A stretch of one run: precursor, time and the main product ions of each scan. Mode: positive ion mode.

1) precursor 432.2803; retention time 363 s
m/z & int % \\
115.109 & 36 \\
338.041 & 37 \\
349.130 & 40 \\
349.183 & 34 \\
351.130 & 100 \\
371.177 & 36 \\
372.236 & 34 \\
390.159 & 35 \\
421.785 & 39 \\
430.255 & 39 \\

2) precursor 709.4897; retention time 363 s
m/z & int % \\
249.172 & 88 \\
321.211 & 82 \\
349.142 & 80 \\
357.145 & 98 \\
448.238 & 88 \\
521.172 & 98 \\
529.257 & 86 \\
630.405 & 100 \\
667.094 & 100 \\
706.292 & 100 \\

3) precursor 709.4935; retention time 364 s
m/z & int % \\
123.077 & 85 \\
229.075 & 83 \\
250.024 & 91 \\
286.106 & 80 \\
293.163 & 76 \\
360.155 & 89 \\
489.460 & 78 \\
562.309 & 69 \\
614.244 & 80 \\
692.414 & 100 \\

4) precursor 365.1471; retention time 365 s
m/z & int % \\
94.031 & 91 \\
158.095 & 91 \\
292.036 & 89 \\
304.777 & 81 \\
326.784 & 60 \\
327.203 & 82 \\
339.139 & 100 \\
357.279 & 91 \\
360.317 & 65 \\
363.182 & 60 \\

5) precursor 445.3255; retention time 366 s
m/z & int % \\
143.048 & 69 \\
171.138 & 77 \\
199.033 & 66 \\
217.117 & 62 \\
230.786 & 62 \\
257.753 & 75 \\
337.978 & 100 \\
384.274 & 77 \\
387.123 & 63 \\
410.759 & 65 \\

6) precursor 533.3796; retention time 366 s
m/z & int % \\
149.095 & 61 \\
323.033 & 81 \\
404.064 & 58 \\
443.172 & 100 \\
453.710 & 59 \\
456.129 & 72 \\
461.186 & 65 \\
469.144 & 70 \\
485.194 & 61 \\
516.993 & 68 \\

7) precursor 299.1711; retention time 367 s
m/z & int % \\
131.102 & 57 \\
169.163 & 52 \\
208.103 & 48 \\
219.212 & 68 \\
227.190 & 54 \\
239.238 & 100 \\
257.247 & 75 \\
257.925 & 51 \\
259.250 & 53 \\
297.049 & 62 \\

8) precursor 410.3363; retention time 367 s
m/z & int % \\
230.127 & 79 \\
293.050 & 100 \\
334.312 & 85 \\
338.337 & 72 \\
349.164 & 75 \\
351.134 & 75 \\
369.135 & 87 \\
371.157 & 75 \\
372.174 & 81 \\
390.277 & 75 \\

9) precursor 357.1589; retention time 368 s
m/z & int % \\
129.068 & 71 \\
296.299 & 78 \\
300.167 & 75 \\
312.178 & 100 \\
314.302 & 86 \\
315.192 & 68 \\
315.298 & 73 \\
333.294 & 78 \\
334.181 & 80 \\
349.703 & 78 \\

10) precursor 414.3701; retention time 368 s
m/z & int % \\
224.142 & 48 \\
276.968 & 47 \\
295.262 & 100 \\
296.270 & 45 \\
351.179 & 47 \\
370.771 & 60 \\
373.165 & 60 \\
385.219 & 45 \\
411.861 & 56 \\
412.246 & 79 \\

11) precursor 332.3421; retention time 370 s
m/z & int % \\
91.057 & 37 \\
105.108 & 36 \\
117.069 & 100 \\
119.085 & 88 \\
212.239 & 79 \\
233.085 & 35 \\
285.120 & 38 \\
286.176 & 35 \\
289.193 & 38 \\
309.267 & 39 \\

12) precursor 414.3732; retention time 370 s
m/z & int % \\
132.063 & 39 \\
295.265 & 100 \\
305.246 & 23 \\
311.992 & 34 \\
357.125 & 28 \\
357.153 & 43 \\
367.022 & 27 \\
372.165 & 26 \\
376.142 & 23 \\
412.337 & 28 \\

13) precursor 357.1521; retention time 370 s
m/z & int % \\
98.911 & 71 \\
222.928 & 73 \\
264.052 & 100 \\
301.679 & 76 \\
302.779 & 74 \\
307.667 & 82 \\
354.295 & 85 \\
355.161 & 76 \\
355.218 & 73 \\
355.314 & 74 \\

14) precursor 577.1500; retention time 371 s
m/z & int % \\
107.086 & 65 \\
193.046 & 100 \\
211.929 & 77 \\
343.090 & 74 \\
366.953 & 63 \\
385.095 & 89 \\
395.364 & 63 \\
418.278 & 74 \\
533.762 & 69 \\
575.321 & 66 \\

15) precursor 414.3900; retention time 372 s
m/z & int % \\
237.229 & 53 \\
281.248 & 100 \\
282.255 & 53 \\
295.263 & 68 \\
337.174 & 81 \\
357.146 & 60 \\
371.159 & 98 \\
372.173 & 67 \\
412.265 & 51 \\
412.366 & 54 \\

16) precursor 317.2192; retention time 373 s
m/z & int % \\
116.050 & 60 \\
161.135 & 59 \\
199.977 & 49 \\
208.002 & 51 \\
219.018 & 73 \\
229.078 & 67 \\
281.063 & 97 \\
301.223 & 46 \\
315.075 & 66 \\
315.222 & 100 \\

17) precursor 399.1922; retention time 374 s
m/z & int % \\
97.108 & 7 \\
101.064 & 8 \\
151.094 & 6 \\
185.822 & 8 \\
248.171 & 7 \\
253.167 & 7 \\
269.249 & 8 \\
283.264 & 100 \\
321.964 & 7 \\
364.309 & 8 \\

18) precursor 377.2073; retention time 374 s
m/z & int % \\
137.977 & 11 \\
167.045 & 13 \\
187.006 & 10 \\
279.238 & 10 \\
297.152 & 14 \\
297.240 & 100 \\
298.245 & 15 \\
340.298 & 11 \\
363.758 & 11 \\
375.255 & 13 \\

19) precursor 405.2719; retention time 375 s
m/z & int % \\
283.266 & 9 \\
284.263 & 16 \\
285.273 & 11 \\
352.227 & 6 \\
365.137 & 11 \\
366.374 & 7 \\
387.006 & 6 \\
402.356 & 49 \\
403.273 & 8 \\
403.361 & 100 \\

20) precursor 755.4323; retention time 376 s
m/z & int % \\
107.067 & 19 \\
144.936 & 20 \\
273.969 & 19 \\
284.013 & 27 \\
340.959 & 19 \\
365.137 & 100 \\
366.143 & 34 \\
399.187 & 20 \\
633.226 & 24 \\
711.971 & 22 \\

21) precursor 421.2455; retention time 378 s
m/z & int % \\
149.025 & 100 \\
154.098 & 69 \\
175.149 & 69 \\
279.059 & 71 \\
279.867 & 71 \\
355.285 & 83 \\
374.974 & 74 \\
378.148 & 76 \\
419.192 & 78 \\
419.263 & 72 \\

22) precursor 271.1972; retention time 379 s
m/z & int % \\
134.999 & 78 \\
171.078 & 73 \\
171.131 & 73 \\
177.013 & 82 \\
178.002 & 71 \\
181.162 & 67 \\
228.236 & 92 \\
229.211 & 75 \\
230.139 & 100 \\
269.202 & 78 \\

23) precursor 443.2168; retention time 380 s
m/z & int % \\
235.000 & 63 \\
319.225 & 100 \\
381.304 & 76 \\
387.118 & 64 \\
399.768 & 80 \\
401.166 & 77 \\
430.092 & 71 \\
440.370 & 63 \\
441.164 & 70 \\
441.301 & 63 \\

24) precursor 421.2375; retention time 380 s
m/z & int % \\
298.110 & 11 \\
340.166 & 11 \\
341.268 & 100 \\
342.267 & 27 \\
343.280 & 13 \\
365.111 & 12 \\
378.179 & 11 \\
383.164 & 12 \\
412.709 & 16 \\
419.422 & 11 \\

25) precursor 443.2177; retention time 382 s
m/z & int % \\
115.036 & 66 \\
120.062 & 74 \\
194.914 & 80 \\
253.059 & 77 \\
297.162 & 60 \\
319.203 & 70 \\
325.135 & 62 \\
365.148 & 69 \\
387.163 & 60 \\
441.299 & 100 \\

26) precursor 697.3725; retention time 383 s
m/z & int % \\
194.789 & 19 \\
270.984 & 17 \\
280.976 & 23 \\
335.120 & 19 \\
371.161 & 100 \\
591.294 & 20 \\
694.418 & 21 \\
694.473 & 24 \\
694.960 & 25 \\
695.412 & 19 \\

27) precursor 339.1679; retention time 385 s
m/z & int % \\
109.963 & 60 \\
142.939 & 75 \\
167.068 & 53 \\
183.055 & 56 \\
229.075 & 52 \\
234.936 & 54 \\
256.107 & 59 \\
286.089 & 64 \\
297.207 & 47 \\
301.134 & 100 \\

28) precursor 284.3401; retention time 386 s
m/z & int % \\
107.059 & 96 \\
149.020 & 63 \\
193.993 & 70 \\
195.214 & 75 \\
201.183 & 65 \\
215.060 & 100 \\
257.137 & 61 \\
267.211 & 63 \\
268.298 & 68 \\
277.177 & 82 \\

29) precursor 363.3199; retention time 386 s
m/z & int % \\
195.120 & 33 \\
221.087 & 40 \\
263.086 & 27 \\
271.223 & 28 \\
275.084 & 61 \\
301.137 & 100 \\
302.141 & 43 \\
306.098 & 31 \\
317.138 & 39 \\
361.224 & 34 \\

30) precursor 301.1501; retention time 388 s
m/z & int % \\
124.119 & 92 \\
149.132 & 69 \\
229.081 & 100 \\
245.083 & 64 \\
257.226 & 61 \\
258.250 & 73 \\
263.212 & 69 \\
285.298 & 67 \\
298.340 & 73 \\
299.127 & 70 \\

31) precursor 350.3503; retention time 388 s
m/z & int % \\
103.078 & 98 \\
169.119 & 100 \\
195.183 & 84 \\
216.876 & 59 \\
219.174 & 84 \\
267.234 & 57 \\
273.153 & 77 \\
291.190 & 75 \\
307.091 & 70 \\
348.206 & 87 \\

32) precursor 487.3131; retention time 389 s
m/z & int % \\
115.023 & 18 \\
133.093 & 37 \\
151.099 & 18 \\
200.124 & 20 \\
348.113 & 22 \\
383.176 & 18 \\
407.335 & 79 \\
443.193 & 32 \\
467.813 & 18 \\
485.288 & 100 \\

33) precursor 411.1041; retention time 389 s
m/z & int % \\
214.029 & 73 \\
282.860 & 56 \\
293.834 & 70 \\
341.249 & 55 \\
351.854 & 60 \\
367.136 & 55 \\
369.173 & 94 \\
371.161 & 90 \\
385.082 & 58 \\
409.258 & 100 \\

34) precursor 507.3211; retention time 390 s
m/z & int % \\
112.083 & 17 \\
199.120 & 16 \\
218.056 & 15 \\
291.149 & 15 \\
354.977 & 19 \\
429.318 & 100 \\
430.327 & 22 \\
467.794 & 19 \\
489.266 & 23 \\
505.423 & 16 \\

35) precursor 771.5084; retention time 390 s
m/z & int % \\
141.055 & 75 \\
149.059 & 92 \\
186.088 & 87 \\
288.162 & 85 \\
401.182 & 82 \\
405.137 & 87 \\
413.405 & 77 \\
685.365 & 100 \\
690.013 & 80 \\
741.042 & 82 \\

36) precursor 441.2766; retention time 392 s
m/z & int % \\
145.022 & 46 \\
303.060 & 59 \\
323.287 & 54 \\
341.327 & 52 \\
351.127 & 50 \\
366.153 & 52 \\
367.735 & 65 \\
426.198 & 50 \\
439.148 & 100 \\
439.270 & 55 \\

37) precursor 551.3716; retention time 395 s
m/z & int % \\
199.089 & 49 \\
240.980 & 46 \\
265.166 & 58 \\
386.082 & 46 \\
423.900 & 47 \\
465.244 & 100 \\
503.701 & 46 \\
513.339 & 46 \\
518.301 & 60 \\
519.321 & 49 \\

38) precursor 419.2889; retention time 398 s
m/z & int % \\
95.091 & 29 \\
181.231 & 27 \\
274.932 & 36 \\
284.269 & 37 \\
327.219 & 30 \\
374.119 & 33 \\
376.131 & 29 \\
380.240 & 30 \\
416.371 & 80 \\
417.376 & 100 \\

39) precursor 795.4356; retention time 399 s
m/z & int % \\
256.859 & 88 \\
313.188 & 75 \\
315.192 & 73 \\
327.893 & 100 \\
363.352 & 84 \\
489.226 & 91 \\
675.466 & 86 \\
675.522 & 93 \\
677.479 & 73 \\
694.488 & 75 \\

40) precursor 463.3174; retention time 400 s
m/z & int % \\
164.078 & 85 \\
216.247 & 89 \\
240.779 & 94 \\
272.696 & 85 \\
275.840 & 93 \\
337.156 & 89 \\
343.189 & 96 \\
371.192 & 89 \\
425.064 & 100 \\
457.307 & 89 \\

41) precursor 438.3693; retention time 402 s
m/z & int % \\
122.986 & 84 \\
133.082 & 66 \\
136.957 & 76 \\
210.902 & 78 \\
304.898 & 66 \\
403.261 & 65 \\
418.257 & 100 \\
420.229 & 65 \\
431.331 & 74 \\
435.303 & 69 \\

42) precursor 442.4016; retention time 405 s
m/z & int % \\
99.045 & 23 \\
111.113 & 23 \\
129.940 & 23 \\
167.825 & 27 \\
221.146 & 23 \\
237.110 & 23 \\
309.277 & 100 \\
310.295 & 43 \\
314.020 & 22 \\
407.134 & 25 \\

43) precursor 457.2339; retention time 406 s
m/z & int % \\
142.942 & 68 \\
155.095 & 100 \\
195.119 & 77 \\
196.127 & 70 \\
297.872 & 97 \\
367.296 & 77 \\
386.172 & 81 \\
414.271 & 68 \\
420.188 & 79 \\
436.254 & 68 \\

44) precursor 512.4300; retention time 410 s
m/z & int % \\
109.096 & 49 \\
133.088 & 100 \\
213.226 & 41 \\
240.137 & 47 \\
245.205 & 42 \\
325.203 & 53 \\
327.211 & 98 \\
469.798 & 45 \\
475.817 & 56 \\
495.389 & 50 \\

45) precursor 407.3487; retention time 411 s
m/z & int % \\
113.128 & 40 \\
133.086 & 100 \\
134.103 & 51 \\
240.143 & 74 \\
297.238 & 40 \\
301.268 & 45 \\
341.261 & 75 \\
342.278 & 43 \\
348.165 & 42 \\
375.216 & 46 \\

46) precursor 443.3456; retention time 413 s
m/z & int % \\
160.950 & 74 \\
273.055 & 100 \\
307.164 & 80 \\
314.143 & 91 \\
321.054 & 87 \\
353.191 & 89 \\
383.185 & 78 \\
385.193 & 83 \\
420.221 & 78 \\
441.141 & 89 \\

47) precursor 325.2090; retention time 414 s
m/z & int % \\
156.157 & 92 \\
230.088 & 98 \\
258.098 & 91 \\
273.081 & 74 \\
284.221 & 74 \\
285.280 & 100 \\
291.207 & 72 \\
292.053 & 79 \\
302.219 & 100 \\
323.272 & 77 \\

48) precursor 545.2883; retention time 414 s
m/z & int % \\
151.038 & 100 \\
213.790 & 94 \\
238.168 & 85 \\
253.183 & 84 \\
313.181 & 81 \\
322.050 & 90 \\
493.354 & 79 \\
498.497 & 87 \\
543.371 & 87 \\
543.780 & 81 \\

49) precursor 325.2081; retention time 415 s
m/z & int % \\
107.878 & 51 \\
194.775 & 48 \\
205.973 & 52 \\
233.210 & 44 \\
262.809 & 54 \\
267.269 & 48 \\
285.271 & 42 \\
286.277 & 38 \\
323.147 & 51 \\
323.276 & 100 \\

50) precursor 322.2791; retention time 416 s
m/z & int % \\
137.006 & 63 \\
160.910 & 83 \\
222.794 & 54 \\
242.954 & 100 \\
264.965 & 70 \\
288.142 & 37 \\
320.146 & 74 \\
322.278 & 78 \\

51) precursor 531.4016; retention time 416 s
m/z & int % \\
201.121 & 50 \\
245.158 & 54 \\
251.129 & 46 \\
263.180 & 54 \\
279.208 & 100 \\
363.215 & 42 \\
398.341 & 43 \\
457.226 & 42 \\
475.925 & 50 \\
493.270 & 43 \\

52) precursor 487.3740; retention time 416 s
m/z & int % \\
184.968 & 45 \\
219.085 & 61 \\
275.870 & 49 \\
321.789 & 46 \\
384.157 & 48 \\
402.198 & 59 \\
442.021 & 46 \\
474.164 & 57 \\
478.041 & 55 \\
485.289 & 100 \\

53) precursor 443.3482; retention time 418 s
m/z & int % \\
214.250 & 76 \\
309.274 & 75 \\
355.135 & 85 \\
376.756 & 73 \\
376.980 & 78 \\
378.070 & 96 \\
385.180 & 73 \\
400.182 & 73 \\
409.286 & 100 \\
441.771 & 91 \\

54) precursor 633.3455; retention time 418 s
m/z & int % \\
151.031 & 56 \\
213.115 & 73 \\
237.070 & 100 \\
309.124 & 57 \\
338.967 & 65 \\
353.180 & 55 \\
433.304 & 58 \\
513.379 & 83 \\
514.372 & 78 \\
608.178 & 70 \\

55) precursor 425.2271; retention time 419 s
m/z & int % \\
103.090 & 51 \\
129.170 & 52 \\
239.084 & 48 \\
253.284 & 49 \\
369.343 & 49 \\
377.227 & 61 \\
385.177 & 100 \\
386.174 & 54 \\
407.696 & 53 \\
423.421 & 53 \\

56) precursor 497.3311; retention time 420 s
m/z & int % \\
115.023 & 23 \\
129.001 & 26 \\
226.953 & 27 \\
302.675 & 26 \\
315.290 & 29 \\
412.273 & 23 \\
487.836 & 25 \\
495.237 & 27 \\
495.327 & 36 \\
497.325 & 100 \\

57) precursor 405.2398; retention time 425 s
m/z & int % \\
108.049 & 17 \\
171.104 & 17 \\
243.156 & 32 \\
251.930 & 18 \\
297.176 & 25 \\
323.848 & 16 \\
325.271 & 100 \\
326.276 & 61 \\
327.280 & 16 \\
403.264 & 23 \\

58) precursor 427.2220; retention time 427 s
m/z & int % \\
142.933 & 49 \\
142.950 & 46 \\
161.124 & 49 \\
268.236 & 46 \\
309.280 & 100 \\
311.292 & 100 \\
376.949 & 46 \\
425.260 & 51 \\
425.318 & 47 \\
425.357 & 78 \\

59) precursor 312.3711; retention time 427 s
m/z & int % \\
75.009 & 82 \\
161.180 & 70 \\
210.960 & 81 \\
231.841 & 60 \\
237.119 & 100 \\
243.255 & 81 \\
244.965 & 70 \\
257.149 & 72 \\
293.292 & 61 \\
297.261 & 56 \\

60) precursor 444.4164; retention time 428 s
m/z & int % \\
227.145 & 23 \\
311.293 & 100 \\
312.284 & 24 \\
325.846 & 22 \\
357.836 & 24 \\
376.972 & 21 \\
386.192 & 20 \\
442.295 & 21 \\
442.363 & 20 \\
442.390 & 32 \\

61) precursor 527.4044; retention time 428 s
m/z & int % \\
185.120 & 31 \\
202.988 & 28 \\
290.748 & 34 \\
327.205 & 30 \\
445.277 & 28 \\
470.148 & 28 \\
509.402 & 28 \\
513.456 & 28 \\
525.361 & 100 \\
525.855 & 39 \\

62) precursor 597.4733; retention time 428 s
m/z & int % \\
135.133 & 38 \\
177.119 & 67 \\
299.168 & 36 \\
437.240 & 36 \\
534.180 & 35 \\
578.120 & 47 \\
583.352 & 58 \\
583.996 & 57 \\
587.198 & 35 \\
595.387 & 100 \\

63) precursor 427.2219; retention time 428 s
m/z & int % \\
142.941 & 100 \\
151.116 & 83 \\
267.269 & 60 \\
269.924 & 61 \\
273.039 & 63 \\
274.022 & 71 \\
280.936 & 67 \\
325.174 & 64 \\
384.197 & 80 \\
420.874 & 63 \\

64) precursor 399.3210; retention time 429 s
m/z & int % \\
200.098 & 60 \\
245.273 & 56 \\
279.720 & 71 \\
303.267 & 49 \\
311.301 & 100 \\
312.297 & 56 \\
341.220 & 82 \\
387.679 & 71 \\
397.217 & 56 \\
397.261 & 47 \\

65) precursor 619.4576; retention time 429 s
m/z & int % \\
134.020 & 100 \\
164.037 & 82 \\
191.768 & 73 \\
209.074 & 73 \\
254.140 & 70 \\
289.159 & 64 \\
471.305 & 70 \\
530.993 & 73 \\
538.373 & 68 \\
546.329 & 83 \\

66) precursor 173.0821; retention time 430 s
m/z & int % \\
107.965 & 74 \\
119.988 & 85 \\
134.948 & 23 \\
140.109 & 100 \\

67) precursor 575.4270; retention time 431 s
m/z & int % \\
219.064 & 87 \\
233.094 & 91 \\
293.172 & 74 \\
312.987 & 100 \\
314.986 & 98 \\
360.127 & 76 \\
363.094 & 87 \\
430.760 & 89 \\
447.943 & 89 \\
483.223 & 85 \\

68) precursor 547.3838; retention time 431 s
m/z & int % \\
189.044 & 57 \\
219.167 & 64 \\
274.928 & 73 \\
359.173 & 55 \\
427.936 & 70 \\
527.491 & 56 \\
537.436 & 68 \\
538.146 & 56 \\
545.297 & 88 \\
545.404 & 100 \\

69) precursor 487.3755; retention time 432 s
m/z & int % \\
188.104 & 68 \\
211.127 & 84 \\
245.111 & 81 \\
319.234 & 83 \\
347.299 & 73 \\
354.193 & 68 \\
354.935 & 75 \\
407.390 & 90 \\
485.112 & 100 \\
485.294 & 73 \\

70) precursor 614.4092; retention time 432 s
m/z & int % \\
485.825 & 84 \\
495.326 & 100 \\
545.073 & 84 \\
577.368 & 75 \\
592.348 & 95 \\
592.479 & 94 \\
607.784 & 92 \\
612.187 & 71 \\
612.409 & 73 \\
612.630 & 92 \\

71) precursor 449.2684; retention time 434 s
m/z & int % \\
337.985 & 11 \\
369.151 & 13 \\
369.298 & 100 \\
369.343 & 12 \\
370.300 & 25 \\
381.019 & 12 \\
446.230 & 11 \\
447.219 & 13 \\
447.268 & 11 \\
447.365 & 11 \\

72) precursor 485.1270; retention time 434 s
m/z & int % \\
97.065 & 84 \\
226.953 & 96 \\
292.910 & 86 \\
315.184 & 100 \\
357.846 & 82 \\
396.290 & 89 \\
400.197 & 86 \\
402.237 & 84 \\
433.341 & 98 \\
443.175 & 89 \\

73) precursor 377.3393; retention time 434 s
m/z & int % \\
107.069 & 59 \\
125.080 & 58 \\
133.080 & 61 \\
195.121 & 54 \\
195.865 & 59 \\
311.257 & 54 \\
318.243 & 66 \\
375.120 & 100 \\
375.250 & 52 \\
377.341 & 57 \\

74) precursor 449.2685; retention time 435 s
m/z & int % \\
203.087 & 20 \\
324.231 & 24 \\
331.306 & 20 \\
341.241 & 26 \\
359.021 & 21 \\
369.292 & 100 \\
391.177 & 21 \\
446.797 & 28 \\
447.222 & 28 \\
449.265 & 22 \\

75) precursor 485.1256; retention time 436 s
m/z & int % \\
124.076 & 71 \\
135.003 & 68 \\
184.960 & 82 \\
221.139 & 73 \\
228.887 & 69 \\
342.669 & 82 \\
378.797 & 76 \\
440.319 & 100 \\
450.253 & 68 \\
482.297 & 81 \\

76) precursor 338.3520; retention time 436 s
m/z & int % \\
121.104 & 59 \\
126.135 & 73 \\
128.107 & 63 \\
191.008 & 63 \\
268.278 & 52 \\
281.189 & 60 \\
303.308 & 52 \\
310.145 & 59 \\
321.239 & 60 \\
321.311 & 100 \\

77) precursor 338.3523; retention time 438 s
m/z & int % \\
103.975 & 59 \\
125.107 & 84 \\
205.193 & 73 \\
217.145 & 71 \\
223.201 & 94 \\
303.319 & 60 \\
305.332 & 89 \\
309.284 & 70 \\
321.313 & 100 \\
322.321 & 94 \\

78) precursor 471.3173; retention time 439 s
m/z & int % \\
133.085 & 30 \\
142.931 & 19 \\
195.125 & 31 \\
197.229 & 19 \\
255.206 & 22 \\
373.211 & 24 \\
391.342 & 100 \\
392.346 & 43 \\
469.254 & 19 \\
469.332 & 21 \\

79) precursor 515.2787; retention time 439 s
m/z & int % \\
115.096 & 70 \\
131.008 & 70 \\
131.085 & 65 \\
248.910 & 56 \\
411.315 & 56 \\
435.406 & 66 \\
460.289 & 54 \\
482.307 & 100 \\
482.821 & 95 \\
512.319 & 65 \\

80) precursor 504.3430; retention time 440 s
m/z & int % \\
154.046 & 77 \\
155.085 & 87 \\
215.068 & 79 \\
352.062 & 80 \\
395.996 & 75 \\
450.308 & 74 \\
473.362 & 84 \\
476.762 & 84 \\
501.340 & 87 \\
501.382 & 100 \\

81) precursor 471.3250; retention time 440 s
m/z & int % \\
139.107 & 26 \\
151.101 & 30 \\
166.097 & 27 \\
221.136 & 25 \\
281.189 & 24 \\
319.245 & 28 \\
391.343 & 100 \\
438.287 & 47 \\
438.781 & 24 \\
468.806 & 52 \\

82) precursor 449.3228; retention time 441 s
m/z & int % \\
168.108 & 66 \\
254.142 & 56 \\
298.174 & 48 \\
316.003 & 54 \\
340.701 & 55 \\
379.211 & 56 \\
416.275 & 95 \\
416.774 & 49 \\
438.325 & 53 \\
447.289 & 100 \\

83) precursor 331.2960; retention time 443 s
m/z & int % \\
123.115 & 22 \\
165.162 & 22 \\
166.094 & 23 \\
181.161 & 22 \\
221.231 & 22 \\
239.237 & 100 \\
240.242 & 42 \\
251.128 & 22 \\
313.273 & 72 \\
314.279 & 39 \\

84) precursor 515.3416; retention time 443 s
m/z & int % \\
133.086 & 39 \\
184.008 & 32 \\
239.150 & 51 \\
350.268 & 34 \\
353.261 & 34 \\
382.002 & 37 \\
435.366 & 100 \\
436.368 & 61 \\
437.379 & 53 \\
512.341 & 32 \\

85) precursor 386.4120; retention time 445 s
m/z & int % \\
285.193 & 16 \\
331.229 & 19 \\
338.376 & 22 \\
344.959 & 21 \\
347.232 & 15 \\
368.172 & 16 \\
368.390 & 100 \\
369.386 & 62 \\
380.234 & 15 \\
384.210 & 16 \\

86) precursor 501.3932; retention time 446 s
m/z & int % \\
135.000 & 69 \\
166.084 & 88 \\
226.951 & 76 \\
311.316 & 100 \\
346.402 & 100 \\
354.338 & 83 \\
358.218 & 90 \\
365.987 & 98 \\
431.110 & 98 \\
498.825 & 71 \\

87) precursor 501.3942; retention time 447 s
m/z & int % \\
176.024 & 67 \\
238.913 & 65 \\
270.976 & 77 \\
325.144 & 81 \\
341.269 & 77 \\
383.800 & 100 \\
441.303 & 70 \\
464.210 & 72 \\
498.389 & 89 \\
499.367 & 65 \\

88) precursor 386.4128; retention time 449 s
m/z & int % \\
272.060 & 30 \\
272.090 & 32 \\
274.211 & 26 \\
288.103 & 30 \\
289.158 & 25 \\
295.181 & 37 \\
345.835 & 28 \\
368.391 & 61 \\
369.396 & 42 \\
384.191 & 100 \\

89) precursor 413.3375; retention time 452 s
m/z & int % \\
114.043 & 90 \\
223.054 & 71 \\
255.860 & 77 \\
293.287 & 100 \\
321.184 & 74 \\
328.965 & 90 \\
369.979 & 76 \\
392.045 & 92 \\
411.309 & 84 \\
411.340 & 74 \\

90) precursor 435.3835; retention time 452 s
m/z & int % \\
101.901 & 56 \\
133.090 & 100 \\
151.093 & 79 \\
239.146 & 47 \\
250.302 & 54 \\
257.279 & 49 \\
281.094 & 47 \\
330.063 & 52 \\
433.169 & 48 \\
433.339 & 52 \\

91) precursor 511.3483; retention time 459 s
m/z & int % \\
102.110 & 68 \\
133.086 & 75 \\
145.909 & 74 \\
270.979 & 72 \\
375.885 & 72 \\
446.976 & 68 \\
467.310 & 82 \\
469.351 & 68 \\
492.357 & 67 \\
502.296 & 100 \\

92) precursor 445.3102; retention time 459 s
m/z & int % \\
236.021 & 69 \\
311.000 & 67 \\
330.812 & 71 \\
359.035 & 76 \\
360.949 & 60 \\
375.122 & 59 \\
402.962 & 59 \\
434.806 & 74 \\
443.264 & 100 \\
443.358 & 62 \\

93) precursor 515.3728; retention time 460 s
m/z & int % \\
135.003 & 68 \\
155.012 & 65 \\
201.868 & 87 \\
317.075 & 70 \\
335.176 & 68 \\
367.904 & 100 \\
384.252 & 73 \\
420.259 & 72 \\
468.197 & 75 \\
513.133 & 78 \\

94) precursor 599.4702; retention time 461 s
m/z & int % \\
171.025 & 100 \\
278.970 & 84 \\
311.294 & 73 \\
327.930 & 83 \\
340.912 & 67 \\
435.761 & 78 \\
519.185 & 67 \\
564.846 & 75 \\
597.424 & 71 \\
597.557 & 64 \\

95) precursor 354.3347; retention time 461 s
m/z & int % \\
173.116 & 25 \\
190.952 & 25 \\
295.282 & 49 \\
301.971 & 24 \\
313.296 & 100 \\
331.305 & 75 \\
332.306 & 25 \\
333.299 & 25 \\
342.962 & 23 \\
352.292 & 24 \\

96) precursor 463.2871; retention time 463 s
m/z & int % \\
133.083 & 11 \\
219.140 & 11 \\
221.141 & 11 \\
244.052 & 12 \\
270.890 & 9 \\
286.902 & 11 \\
326.908 & 12 \\
330.931 & 9 \\
383.316 & 100 \\
383.359 & 9 \\

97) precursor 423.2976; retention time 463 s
m/z & int % \\
135.000 & 70 \\
188.079 & 90 \\
216.933 & 100 \\
284.792 & 75 \\
286.953 & 58 \\
289.848 & 53 \\
387.335 & 62 \\
420.165 & 57 \\
420.312 & 72 \\
421.161 & 70 \\

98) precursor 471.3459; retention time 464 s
m/z & int % \\
200.948 & 72 \\
228.222 & 95 \\
261.155 & 78 \\
303.061 & 69 \\
359.027 & 78 \\
401.262 & 100 \\
401.298 & 71 \\
430.407 & 88 \\
469.381 & 66 \\
469.511 & 66 \\

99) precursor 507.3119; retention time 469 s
m/z & int % \\
239.227 & 10 \\
265.887 & 10 \\
271.897 & 10 \\
331.268 & 10 \\
423.168 & 10 \\
427.342 & 100 \\
428.343 & 27 \\
505.347 & 10 \\
505.377 & 11 \\
507.315 & 17 \\

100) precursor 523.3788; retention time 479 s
m/z & int % \\
135.000 & 61 \\
173.008 & 61 \\
268.961 & 69 \\
347.272 & 61 \\
392.431 & 61 \\
452.292 & 65 \\
452.794 & 68 \\
517.871 & 67 \\
520.824 & 71 \\
521.338 & 100 \\

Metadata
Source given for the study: Homo sapiens
Instrument: maXis
Data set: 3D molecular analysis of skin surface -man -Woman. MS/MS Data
